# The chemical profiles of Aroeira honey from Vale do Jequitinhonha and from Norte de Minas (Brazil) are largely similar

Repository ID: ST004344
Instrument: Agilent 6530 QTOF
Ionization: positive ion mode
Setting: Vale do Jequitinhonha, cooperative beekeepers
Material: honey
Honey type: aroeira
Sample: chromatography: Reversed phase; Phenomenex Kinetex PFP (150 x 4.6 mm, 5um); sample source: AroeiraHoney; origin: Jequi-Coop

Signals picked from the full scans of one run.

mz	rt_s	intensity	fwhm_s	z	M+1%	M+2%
122.097	84	4.1e3	2	-	-	-
109.944	84	2.0e3	3	-	-	-
329.172	84	1.2e3	6	-	-	-
134.894	84	1.2e3	9	-	-	-
279.160	84	2.2e3	21	-	-	-
109.102	84	1.2e3	17	-	-	-
163.039	84	1.2e3	3	-	-	-
273.182	85	1.5e3	7	-	-	-
392.287	85	1.5e3	13	-	-	-
124.961	85	1.2e3	3	-	-	-
441.801	85	1.1e3	3	-	-	-
122.057	86	1.3e3	5	-	-	-
109.064	87	1.1e3	5	-	-	-
170.997	87	1.1e3	10	-	-	-
393.297	87	1.5e3	14	-	-	-
104.009	89	1.3e3	27	-	-	-
134.893	90	1.5e3	14	-	-	-
110.975	92	1.5e3	15	-	-	-
250.086	93	1.5e3	18	-	-	-
198.932	93	1.1e3	10	-	-	-
527.393	94	1.2e3	4	-	-	-
136.931	95	5.0e3	51	-	-	-
240.943	96	2.3e3	49	-	-	-
110.072	96	1.9e3	15	-	-	-
116.931	96	1.4e3	8	-	-	-
414.270	96	1.4e3	21	-	-	-
441.802	96	1.3e3	22	-	-	-
109.944	98	1.4e3	4	-	-	-
236.152	98	1.1e3	8	-	-	-
142.905	99	1.1e3	9	-	-	-
242.944	99	4.5e3	63	-	-	-
241.944	100	2.0e3	64	-	-	-
393.294	100	1.3e3	6	-	-	-
158.003	101	1.1e3	7	-	-	-
152.980	102	1.4e3	42	-	-	-
232.133	102	2.0e3	57	-	-	-
244.942	103	1.6e3	47	-	-	-
142.908	104	1.2e3	11	-	-	-
111.045	104	1.1e3	9	-	-	-
141.959	107	1.3e3	14	-	-	-
140.958	108	1.9e3	32	-	-	-
110.073	108	1.5e3	5	-	-	-
112.955	110	1.8e3	6	-	-	-
198.930	112	1.2e3	17	-	-	-
118.087	113	2.6e3	53	-	-	-
118.919	113	3.5e3	50	-	-	-
122.967	116	2.1e3	35	-	-	-
392.289	116	1.5e3	10	-	-	-
109.944	116	1.3e3	8	-	-	-
329.172	116	1.2e3	9	-	-	-
315.155	116	1.2e3	12	-	-	-
121.029	116	3.3e3	11	-	-	-
122.097	116	3.2e3	3	-	-	-
116.931	116	1.8e3	23	-	-	-
441.802	116	1.4e3	14	-	-	-
124.896	119	1.1e3	12	-	-	-
138.964	121	3.2e3	49	-	-	-
149.061	121	1.9e3	6	-	-	-
102.127	121	1.1e3	4	-	-	-
105.033	121	1.1e3	13	-	-	-
250.086	121	1.1e3	9	-	-	-
244.942	122	1.5e3	15	-	-	-
273.186	122	1.5e3	9	-	-	-
111.044	122	1.2e3	9	-	-	-
198.934	122	1.1e3	4	-	-	-
112.955	123	1.3e3	11	-	-	-
162.904	124	1.1e3	6	-	-	-
102.944	125	5.1e3	6	-	-	-
146.960	125	3.8e3	5	-	-	-
113.009	125	2.3e3	4	-	-	-
164.902	125	1.4e3	4	-	-	-
239.018	125	1.3e3	6	-	-	-
148.956	125	1.1e3	6	-	-	-
147.960	125	1.1e3	5	-	-	-
166.959	125	4.5e3	6	-	-	-
129.003	125	2.7e3	5	-	-	-
249.047	125	2.4e3	5	1	28	24
128.025	125	2.1e3	4	-	-	-
139.974	125	2.0e3	3	-	-	-
143.970	125	2.0e3	6	-	-	-
104.940	125	1.9e3	3	-	-	-
204.885	125	1.5e3	5	-	-	-
155.019	125	1.4e3	7	-	-	-
144.056	125	1.3e3	3	-	-	-
200.940	125	1.2e3	3	-	-	-
286.913	125	1.2e3	3	-	-	-
103.974	125	1.2e3	5	-	-	-
317.021	125	1.1e3	3	-	-	-
198.940	126	5.3e3	3	-	-	-
143.055	126	4.8e3	3	-	-	-
214.915	126	3.4e3	3	-	-	-
249.045	126	2.7e3	5	1	25	21
110.960	126	2.7e3	2	-	-	-
223.991	126	2.4e3	2	-	-	-
234.933	126	2.3e3	5	-	-	-
213.963	126	2.2e3	5	-	-	-
129.021	126	2.2e3	3	-	-	-
414.269	126	1.9e3	6	-	-	-
174.967	126	1.9e3	4	-	-	-
156.962	126	1.8e3	5	-	-	-
347.134	126	1.7e3	3	-	-	-
140.913	126	1.5e3	3	-	-	-
145.013	126	1.3e3	6	-	-	-
141.004	126	1.2e3	16	-	-	-
224.992	126	1.1e3	2	-	-	-
214.960	126	1.1e3	3	-	-	-
224.939	126	1.1e3	4	-	-	-
441.299	126	1.1e3	5	-	-	-
236.931	126	1.1e3	4	-	-	-
100.955	126	2.5e3	7	-	-	-
154.970	126	1.9e3	4	-	-	-
114.971	126	1.8e3	2	-	-	-
181.903	126	1.6e3	5	-	-	-
190.913	126	1.4e3	4	-	-	-
231.035	126	1.4e3	6	-	-	-
194.929	126	1.2e3	4	-	-	-
143.002	126	1.2e3	3	-	-	-
102.976	126	1.2e3	7	-	-	-
122.951	126	1.1e3	6	-	-	-
161.980	127	2.6e3	6	-	-	-
393.296	127	1.8e3	28	-	-	-
192.936	127	1.4e3	5	-	-	-
116.996	127	1.4e3	7	-	-	-
168.898	127	1.2e3	3	-	-	-
164.969	127	1.1e3	6	-	-	-
429.247	127	1.1e3	7	-	-	-
141.958	128	1.5e3	9	-	-	-
381.146	129	2.3e3	7	-	-	-
140.957	129	1.6e3	7	-	-	-
138.964	129	3.2e3	6	-	-	-
122.969	129	1.7e3	8	-	-	-
136.931	130	4.5e3	7	-	-	-
274.140	130	3.4e3	5	-	-	-
118.086	130	2.0e3	5	-	-	-
152.980	130	1.5e3	6	-	-	-
256.129	130	1.2e3	6	-	-	-
240.943	130	2.5e3	16	-	-	-
238.118	130	1.9e3	6	-	-	-
116.931	130	1.6e3	5	-	-	-
203.054	131	2.0e3	7	-	-	-
127.038	131	1.9e3	5	-	-	-
113.964	131	1.8e3	7	-	-	-
134.893	131	1.2e3	7	-	-	-
441.802	131	1.1e3	6	-	-	-
318.123	133	2.1e3	3	-	-	-
431.242	133	1.7e3	7	-	-	-
336.844	134	4.1e3	3	-	-	-
264.845	134	3.4e3	3	-	-	-
442.797	134	2.6e3	3	-	-	-
532.701	134	1.9e3	2	-	-	-
190.912	134	1.8e3	2	-	-	-
326.814	134	1.6e3	4	-	-	-
116.892	134	1.5e3	3	-	-	-
282.816	135	4.1e3	3	-	-	-
124.923	135	3.3e3	3	-	-	-
212.851	135	3.3e3	4	-	-	-
458.769	135	2.3e3	2	-	-	-
526.756	135	1.8e3	3	-	-	-
432.765	135	1.6e3	3	-	-	-
448.742	135	1.5e3	2	-	-	-
534.700	135	1.2e3	2	-	-	-
270.789	135	1.3e3	3	-	-	-
231.989	136	1.5e3	3	-	-	-
579.366	136	1.2e3	6	-	-	-
457.272	136	2.2e3	7	1	40	-
144.066	137	3.7e3	5	-	-	-
409.272	137	2.7e3	7	-	-	-
202.068	137	2.2e3	3	-	-	-
565.347	137	1.1e3	6	-	-	-
246.095	137	2.8e3	3	-	-	-
327.058	137	1.1e3	4	-	-	-
256.130	138	4.8e3	5	1	14	-
288.108	138	4.3e3	3	-	-	-
156.077	138	4.3e3	5	1	12	23
356.083	138	2.8e3	3	-	-	-
176.092	138	5.5e3	4	1	14	-
480.182	138	3.4e3	10	1	28	-
266.123	138	2.4e3	3	-	-	-
220.111	138	2.0e3	3	-	-	-
340.112	138	1.8e3	5	-	-	-
189.160	138	1.1e3	3	-	-	-
188.091	139	5.3e3	4	1	13	-
312.130	139	3.8e3	3	-	-	-
190.098	139	3.1e3	4	-	-	-
118.919	139	2.6e3	6	-	-	-
294.119	139	2.4e3	5	-	-	-
170.083	139	2.4e3	8	-	-	-
236.113	139	2.3e3	6	-	-	-
386.167	139	1.7e3	3	-	-	-
140.957	139	1.4e3	5	-	-	-
137.964	139	1.1e3	5	-	-	-
131.930	139	3.3e3	6	-	-	-
125.034	139	2.6e3	6	-	-	-
276.108	139	1.6e3	3	-	-	-
166.958	139	1.2e3	7	-	-	-
229.079	139	1.2e3	6	-	-	-
116.976	140	4.1e3	7	-	-	-
118.086	140	2.1e3	7	-	-	-
138.964	140	2.1e3	6	-	-	-
232.134	140	1.8e3	8	-	-	-
133.927	140	1.3e3	7	-	-	-
121.029	140	1.3e3	4	-	-	-
279.159	140	1.1e3	8	-	-	-
146.081	140	3.4e3	5	-	-	-
136.931	140	3.1e3	7	-	-	-
120.954	140	1.5e3	6	-	-	-
122.968	140	1.3e3	3	-	-	-
152.071	141	1.9e3	6	-	-	-
110.009	141	1.9e3	5	-	-	-
140.960	141	1.3e3	3	-	-	-
124.087	141	1.2e3	6	-	-	-
121.051	141	4.4e3	6	-	-	-
128.951	141	2.6e3	7	-	-	-
229.119	141	1.6e3	4	-	-	-
141.957	141	1.3e3	5	-	-	-
265.140	142	4.5e3	4	-	-	-
247.129	142	2.7e3	4	-	-	-
413.266	142	2.6e3	7	1	39	-
249.045	142	2.2e3	2	-	-	-
280.995	142	2.0e3	3	-	-	-
113.964	142	1.9e3	7	-	-	-
218.102	142	2.7e3	7	-	-	-
239.017	142	1.9e3	3	-	-	-
368.153	142	1.6e3	9	-	-	-
144.980	142	1.6e3	3	-	-	-
130.992	142	1.3e3	3	-	-	-
198.124	143	4.9e3	3	-	-	-
348.129	143	4.2e3	5	-	-	-
272.966	143	3.5e3	4	-	-	-
190.105	143	3.3e3	3	-	-	-
291.119	143	3.0e3	4	-	-	-
279.039	143	2.1e3	3	-	-	-
388.119	143	1.9e3	4	-	-	-
404.097	143	1.9e3	4	-	-	-
254.995	143	1.6e3	3	-	-	-
314.135	143	1.4e3	4	-	-	-
391.282	143	1.4e3	5	-	-	-
158.085	143	1.4e3	6	-	-	-
301.017	143	1.4e3	4	-	-	-
230.104	143	1.4e3	5	-	-	-
252.959	143	1.2e3	2	-	-	-
252.108	143	5.5e3	3	-	-	-
451.031	143	5.4e3	4	1	19	35
241.081	143	5.0e3	3	-	-	-
252.144	143	4.4e3	3	-	-	-
220.117	143	3.9e3	4	-	-	-
187.019	143	3.6e3	3	-	-	-
202.108	143	3.4e3	2	-	-	-
232.122	143	2.9e3	3	-	-	-
428.176	143	2.5e3	4	-	-	-
114.055	143	2.5e3	8	-	-	-
174.076	143	2.3e3	4	-	-	-
458.187	143	2.3e3	4	-	-	-
126.970	143	2.3e3	3	-	-	-
169.008	143	2.3e3	4	-	-	-
497.058	143	2.2e3	4	-	-	-
414.161	143	2.2e3	4	-	-	-
426.162	143	1.8e3	9	-	-	-
311.081	143	1.5e3	2	-	-	-
428.210	143	1.4e3	3	-	-	-
398.166	143	1.4e3	4	-	-	-
114.997	143	1.3e3	3	-	-	-
442.189	143	1.3e3	3	-	-	-
418.133	143	1.2e3	2	-	-	-
350.146	143	1.1e3	4	-	-	-
201.007	144	5.4e3	7	-	-	-
250.128	144	5.2e3	5	-	-	-
170.034	144	5.2e3	5	-	-	-
247.040	144	5.0e3	3	-	-	-
295.012	144	5.0e3	4	-	-	-
265.049	144	4.9e3	2	-	-	-
234.990	144	4.7e3	3	-	-	-
216.980	144	4.2e3	5	-	-	-
161.028	144	3.9e3	6	-	-	-
290.124	144	3.9e3	5	-	-	-
307.061	144	3.7e3	4	-	-	-
102.055	144	3.6e3	3	-	-	-
216.087	144	3.5e3	8	-	-	-
126.948	144	3.4e3	3	-	-	-
325.071	144	3.4e3	3	-	-	-
144.066	144	3.1e3	15	-	-	-
198.969	144	2.9e3	4	-	-	-
229.029	144	2.7e3	3	-	-	-
440.173	144	2.7e3	4	-	-	-
449.002	144	2.5e3	3	-	-	-
259.039	144	2.4e3	4	-	-	-
162.076	144	2.3e3	8	-	-	-
205.030	144	2.1e3	2	-	-	-
412.182	144	2.0e3	3	-	-	-
185.030	144	1.7e3	3	-	-	-
202.071	144	1.7e3	5	-	-	-
110.013	144	1.7e3	7	-	-	-
156.960	144	1.6e3	4	-	-	-
244.943	144	1.6e3	8	-	-	-
114.092	144	1.4e3	4	-	-	-
172.974	144	1.4e3	4	-	-	-
140.964	144	1.2e3	4	-	-	-
488.196	144	1.1e3	5	-	-	-
232.082	144	5.0e3	3	-	-	-
486.183	144	3.8e3	7	-	-	-
289.057	144	3.5e3	3	-	-	-
263.072	144	3.1e3	3	-	-	-
183.049	144	2.6e3	4	-	-	-
220.082	144	2.6e3	4	-	-	-
433.020	144	2.5e3	3	-	-	-
245.053	144	2.0e3	4	-	-	-
268.102	144	1.8e3	5	-	-	-
396.151	144	1.7e3	10	-	-	-
399.081	144	1.3e3	4	-	-	-
410.167	144	1.2e3	3	-	-	-
355.109	145	5.6e3	2	-	-	-
452.126	145	5.5e3	2	-	-	-
321.050	145	5.4e3	2	-	-	-
704.210	145	5.3e3	2	-	-	-
541.143	145	5.2e3	2	2	43	-
709.198	145	5.1e3	2	1	43	-
337.021	145	5.1e3	2	-	-	-
525.164	145	4.7e3	3	2	63	-
739.158	145	4.6e3	2	-	-	-
542.153	145	4.5e3	2	-	-	-
614.683	145	4.4e3	2	-	-	-
261.029	145	4.0e3	2	-	-	-
547.148	145	3.9e3	2	-	-	-
259.092	145	3.8e3	5	-	-	-
532.140	145	2.9e3	5	-	-	-
622.168	145	2.8e3	2	-	-	-
435.637	145	2.6e3	2	-	-	-
308.169	145	2.4e3	4	-	-	-
173.027	145	1.9e3	4	-	-	-
499.074	145	1.9e3	2	-	-	-
738.151	145	1.8e3	2	-	-	-
290.161	145	1.6e3	4	-	-	-
729.158	145	1.6e3	2	-	-	-
369.587	145	1.4e3	4	-	-	-
380.099	145	1.3e3	6	-	-	-
126.023	145	1.3e3	3	-	-	-
439.054	145	1.2e3	5	-	-	-
695.207	145	3.8e3	2	-	-	-
270.064	145	3.2e3	3	-	-	-
776.236	145	3.1e3	4	-	-	-
152.024	145	2.8e3	8	-	-	-
277.103	145	2.7e3	4	-	-	-
606.191	145	2.1e3	3	-	-	-
451.612	145	2.0e3	2	-	-	-
615.185	145	1.3e3	4	-	-	-
170.536	145	1.1e3	5	-	-	-
124.991	146	2.9e3	8	-	-	-
132.065	146	2.6e3	4	-	-	-
140.986	146	1.8e3	8	-	-	-
172.061	146	1.4e3	6	-	-	-
202.041	146	1.2e3	5	-	-	-
282.076	146	3.9e3	4	-	-	-
487.170	146	3.1e3	7	-	-	-
221.035	146	2.6e3	4	-	-	-
140.022	146	1.6e3	7	-	-	-
811.270	146	1.4e3	6	-	-	-
171.042	146	1.4e3	5	-	-	-
973.325	146	1.2e3	5	-	-	-
192.047	147	2.9e3	7	-	-	-
545.138	147	1.3e3	4	-	-	-
491.138	147	5.5e3	7	1	21	-
201.052	147	2.6e3	4	-	-	-
102.092	147	2.3e3	3	-	-	-
345.060	147	1.5e3	4	-	-	-
112.049	147	1.2e3	4	-	-	-
526.124	148	3.8e3	5	-	-	-
266.123	148	3.3e3	8	-	-	-
559.095	148	1.9e3	6	-	-	-
152.986	148	1.8e3	6	-	-	-
677.195	148	1.3e3	9	-	-	-
849.237	148	1.2e3	3	-	-	-
651.146	148	1.1e3	4	-	-	-
125.023	148	5.3e3	8	-	-	-
205.053	148	5.1e3	4	-	-	-
180.087	148	4.2e3	9	-	-	-
515.145	148	4.2e3	4	2	43	-
489.100	148	4.2e3	4	1	28	-
137.060	148	4.1e3	7	-	-	-
155.026	148	4.0e3	6	-	-	-
311.075	148	4.0e3	4	-	-	-
344.087	148	2.5e3	4	-	-	-
242.074	148	2.4e3	6	-	-	-
425.114	148	1.6e3	3	-	-	-
130.087	148	1.5e3	4	-	-	-
523.137	148	1.5e3	4	-	-	-
630.223	148	1.5e3	6	-	-	-
606.182	148	1.4e3	4	-	-	-
920.283	148	1.4e3	7	2	57	-
238.071	148	1.3e3	5	-	-	-
131.019	148	1.3e3	5	-	-	-
921.290	148	1.1e3	7	-	-	-
148.054	148	1.1e3	3	-	-	-
149.061	149	5.4e3	5	-	-	-
263.060	149	4.5e3	5	-	-	-
259.084	149	4.3e3	8	-	-	-
274.108	149	3.4e3	4	-	-	-
161.061	149	3.3e3	5	-	-	-
179.071	149	3.3e3	5	-	-	-
354.607	149	2.9e3	6	-	-	-
361.085	149	2.8e3	5	-	-	-
